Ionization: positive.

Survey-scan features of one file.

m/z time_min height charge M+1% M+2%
136.946 18.92 4.1e0 - - -
126.960 18.92 3.0e0 - - -
186.970 18.93 5.2e1 - - -
119.052 18.94 6.1e0 - - -
172.005 18.94 5.1e0 - - -
120.021 18.94 2.0e0 - - -
263.858 18.95 1.2e1 - - -
149.954 18.95 1.0e1 - - -
112.958 18.96 5.1e0 - - -
114.997 18.97 5.1e0 - - -
507.735 18.97 4.1e0 - - -
540.728 18.97 2.0e0 - - -
118.947 18.98 6.4e1 - - -
145.003 18.98 4.1e0 - - -
239.916 18.98 3.0e0 - - -
137.951 18.99 3.0e0 - - -
135.946 19.01 4.7e1 - - -
128.038 19.01 5.1e0 - - -
263.853 19.03 8.1e0 - - -
101.049 19.03 8.1e0 - - -
477.796 19.04 2.0e0 - - -
107.953 19.05 2.3e1 - - -
158.001 19.05 1.0e1 - - -
149.975 19.05 7.7e0 - - -
235.883 19.05 7.1e0 - - -
136.954 19.05 6.3e0 - - -
336.870 19.05 5.1e0 - - -
210.932 19.07 9.1e0 - - -
282.896 19.07 3.0e0 - - -
203.054 19.09 7.1e0 - - -
207.017 19.09 3.0e0 - - -
157.037 19.10 6.9e0 - - -
111.977 19.10 3.0e0 - - -
182.984 19.11 2.3e1 - - -
111.027 19.11 2.2e1 - - -
357.784 19.11 2.0e0 - - -
142.964 19.12 2.8e1 - - -
140.994 19.13 1.2e1 - - -
451.774 19.13 4.1e0 - - -
163.943 19.14 2.8e1 - - -
102.105 19.14 5.1e0 - - -
512.738 19.14 3.0e0 - - -
142.441 19.14 3.0e0 - - -
144.981 19.14 8.1e0 - - -
100.920 19.14 5.1e0 - - -
130.970 19.16 5.7e1 - - -
107.953 19.16 2.6e1 - - -
111.966 19.16 3.0e0 - - -
153.949 19.18 7.1e0 - - -
103.954 19.19 4.1e0 - - -
128.043 19.20 3.0e0 - - -
263.885 19.20 7.4e0 - - -
152.952 19.20 3.0e0 - - -
117.942 19.21 4.0e1 - - -
102.103 19.21 5.1e0 - - -
125.969 19.22 3.0e0 - - -
114.977 19.23 6.1e0 - - -
139.961 19.24 2.3e1 - - -
111.037 19.25 1.9e1 - - -
159.968 19.25 1.8e1 - - -
102.021 19.25 6.1e0 - - -
310.875 19.25 4.1e0 - - -
103.959 19.25 4.1e0 - - -
195.916 19.26 1.0e1 - - -
144.962 19.27 1.1e1 - - -
139.019 19.28 1.7e1 - - -
100.944 19.28 6.1e0 - - -
125.991 19.28 3.0e0 - - -
105.957 19.29 5.1e0 - - -
147.951 19.30 6.1e0 - - -
107.956 19.32 2.1e1 - - -
143.964 19.33 5.5e1 - - -
163.939 19.34 2.4e1 - - -
145.938 19.35 4.6e1 - - -
154.966 19.36 1.2e1 - - -
179.057 19.36 7.5e0 - - -
131.956 19.36 6.1e0 - - -
296.847 19.36 2.0e0 - - -
135.950 19.37 5.8e1 - - -
112.955 19.37 4.1e0 - - -
145.869 19.37 2.0e0 - - -
117.938 19.38 2.9e1 - - -
113.967 19.39 3.0e1 - - -
100.935 19.39 6.2e0 - - -
131.978 19.39 5.1e0 - - -
171.147 19.39 4.1e0 - - -
459.794 19.39 2.0e0 - - -
432.753 19.40 2.0e0 - - -
501.778 19.40 2.0e0 - - -
146.940 19.41 2.7e1 - - -
152.974 19.41 4.1e0 - - -
444.867 19.42 2.0e0 - - -
119.933 19.42 2.0e0 - - -
101.040 19.47 1.1e1 - - -
